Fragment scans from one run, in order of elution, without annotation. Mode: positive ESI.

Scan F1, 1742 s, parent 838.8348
158.9632 / 41; 294.9353 / 84; 362.9195 / 133; 363.9198 / 32; 430.9085 / 999; 431.9109 / 380; 432.9121 / 54; 433.0426 / 22; 566.8776 / 56; 567.8751 / 36

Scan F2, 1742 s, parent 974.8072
158.9567 / 54; 176.9663 / 32; 294.9299 / 197; 362.9176 / 37; 397.7434 / 24; 430.9086 / 999; 431.2557 / 37; 431.9098 / 257; 432.9187 / 46; 566.8961 / 152; 567.9242 / 33; 702.8459 / 56; 703.8590 / 44; 704.8672 / 30

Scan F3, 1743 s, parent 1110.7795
158.9625 / 132; 294.9338 / 116; 362.9183 / 80; 430.9078 / 999; 431.9075 / 78; 566.8869 / 313; 567.8659 / 27; 634.8781 / 60; 702.8581 / 295; 703.8582 / 66; 838.8336 / 528; 839.8331 / 69; 974.8018 / 64; 1110.7921 / 26

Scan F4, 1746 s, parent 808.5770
95.0796 / 199; 105.0614 / 104; 158.9753 / 101; 401.9566 / 75; 402.8628 / 129; 430.9092 / 93; 494.8938 / 75; 583.0319 / 67; 626.5011 / 171; 627.5752 / 78; 628.8328 / 65; 675.8805 / 78; 754.4003 / 106; 808.5695 / 999

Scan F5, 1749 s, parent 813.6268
124.9899 / 329; 373.1652 / 200; 406.9283 / 412; 408.9004 / 277; 578.3301 / 200; 585.3021 / 187; 609.2470 / 187; 693.0235 / 174; 733.6873 / 187; 756.4660 / 213; 758.4693 / 187; 768.6647 / 200; 796.5446 / 180; 813.6288 / 999

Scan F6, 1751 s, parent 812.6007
104.0691 / 999; 124.9919 / 686; 184.0976 / 862; 315.1346 / 588; 427.9137 / 627; 430.9193 / 921; 503.2934 / 451; 519.2997 / 686; 541.9407 / 470; 586.3697 / 490; 589.5941 / 725; 733.7397 / 627; 793.6818 / 470; 795.6664 / 725

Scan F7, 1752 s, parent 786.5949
103.0124 / 33; 131.1042 / 39; 273.1032 / 35; 326.1908 / 29; 430.8943 / 15; 431.0025 / 33; 476.8930 / 20; 502.3064 / 24; 510.8693 / 23; 516.4689 / 15; 608.7572 / 19; 654.3475 / 22; 660.9589 / 26; 786.5858 / 999

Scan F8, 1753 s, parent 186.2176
116.9666 / 944; 117.9766 / 999; 119.9810 / 283; 126.9718 / 275; 130.1589 / 480; 131.1580 / 464

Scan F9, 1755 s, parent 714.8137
158.9594 / 328; 301.1345 / 156; 306.8997 / 245; 310.2375 / 149; 362.9086 / 353; 374.8668 / 245; 396.1187 / 183; 440.0211 / 221; 442.8329 / 176; 444.8633 / 283; 576.8504 / 353; 578.8439 / 999; 580.8193 / 643; 581.8081 / 152

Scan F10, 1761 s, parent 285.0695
89.0271 / 572; 91.0095 / 204; 91.0597 / 475; 105.0464 / 543; 116.0544 / 999; 118.0594 / 330; 119.0715 / 505; 127.0065 / 466; 134.0582 / 359; 137.9476 / 417; 154.0347 / 378; 213.8926 / 407; 228.0474 / 689; 257.0776 / 543

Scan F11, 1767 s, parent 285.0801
98.9891 / 400; 105.0335 / 494; 106.0278 / 400; 117.0508 / 484; 118.0602 / 642; 127.0065 / 452; 143.0278 / 242; 148.0635 / 463; 149.9980 / 463; 155.0421 / 494; 155.9697 / 431; 199.0314 / 515; 257.0822 / 999; 257.3000 / 505

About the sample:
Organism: Homo sapiens
Instrument: micrOTOF-Q II
Sample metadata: extract: acetonitrile-methanol (1:1); material: blood; method: reverse phase C18, ESI positive, micrOTOF-Q II; clinical group: COVID-19 (SARS-CoV-2), hospitalized
Study: Randomized clinical trial for the treatment of moderate to severe cases of the disease caused by the new coronavirus-2019 with chloroquine and placebo versus chloroquine and colchicine
